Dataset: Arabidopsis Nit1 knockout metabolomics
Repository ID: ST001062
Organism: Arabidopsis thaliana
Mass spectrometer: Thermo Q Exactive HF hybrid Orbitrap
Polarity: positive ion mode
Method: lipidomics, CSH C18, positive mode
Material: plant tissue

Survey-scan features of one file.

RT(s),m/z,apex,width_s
2,129.102,2.8e5,2
4,149.023,3.2e6,7
7,214.101,1.0e6,21
12,149.023,2.8e6,4
14,149.023,2.8e6,2
18,163.133,1.3e6,6
23,360.150,2.7e6,2
23,741.224,1.9e6,1
23,414.161,1.4e6,2
23,202.126,9.6e5,2
23,259.147,9.1e5,3
23,399.122,8.9e5,1
23,252.109,5.9e5,2
23,160.076,5.7e5,1
23,358.099,5.3e5,2
23,196.046,2.9e5,2
23,433.113,3.2e6,2
23,409.111,2.8e6,1
23,268.104,2.4e6,2
23,236.168,2.2e6,2
23,617.127,2.0e6,2
23,314.092,1.6e6,1
23,633.121,1.5e6,1
23,332.134,1.1e6,1
23,535.181,8.1e5,2
23,282.155,6.4e5,2
23,158.081,5.4e5,1
23,180.087,4.3e5,1
23,194.121,3.9e5,1
23,162.055,3.2e5,2
23,552.208,3.0e5,2
23,210.061,2.7e5,3
23,387.129,2.7e5,2
24,829.232,3.0e6,1
24,369.118,1.9e6,2
24,303.084,1.1e6,1
24,808.303,1.0e6,2
24,373.080,9.4e5,3
24,610.213,8.1e5,2
24,362.064,6.7e5,4
24,337.072,6.7e5,2
24,338.064,6.5e5,2
24,291.084,6.4e5,3
24,339.084,5.3e5,1
24,302.134,5.1e5,1
24,831.236,5.1e5,2
24,540.244,4.7e5,2
24,136.062,3.9e5,2
24,538.229,3.5e5,2
24,186.036,3.3e5,2
24,615.168,3.3e5,2
24,487.192,3.0e5,2
24,341.064,2.9e5,1
24,137.060,2.7e5,2
24,631.143,3.1e6,4
24,358.090,2.4e6,3
24,143.082,1.3e6,2
24,168.025,1.3e6,2
24,139.915,8.2e5,2
24,364.083,6.3e5,2
24,121.065,6.3e5,3
24,126.999,4.9e5,2
24,145.010,4.2e5,2
24,138.091,3.5e5,4
25,170.066,3.0e6,2
25,150.113,1.0e6,2
25,379.043,8.3e5,3
25,234.125,7.0e5,2
25,152.036,6.6e5,2
25,254.161,6.0e5,2
25,307.177,4.7e5,2
25,192.142,4.4e5,2
25,265.015,3.9e5,2
25,188.077,3.7e5,2
25,169.046,3.6e5,2
25,150.077,3.4e5,2
25,147.050,3.3e5,2
25,145.145,2.8e5,1
25,173.140,2.8e5,2
25,189.052,1.1e6,2
25,156.042,8.4e5,2
25,179.118,7.1e5,2
25,233.079,5.1e5,2
25,220.118,5.0e5,4
25,139.050,4.0e5,2
25,132.102,3.4e5,2
25,129.102,3.4e5,94
25,335.111,3.3e5,2
25,229.037,1.6e6,2
25,184.019,1.2e6,2
25,195.123,9.3e5,3
25,166.086,8.6e5,4
25,132.081,7.2e5,2
25,275.043,6.8e5,2
25,263.016,3.6e5,4
25,239.149,3.3e5,3
25,305.100,3.0e5,4
25,129.037,2.8e5,2
25,240.196,2.8e5,3
26,245.006,7.8e5,2
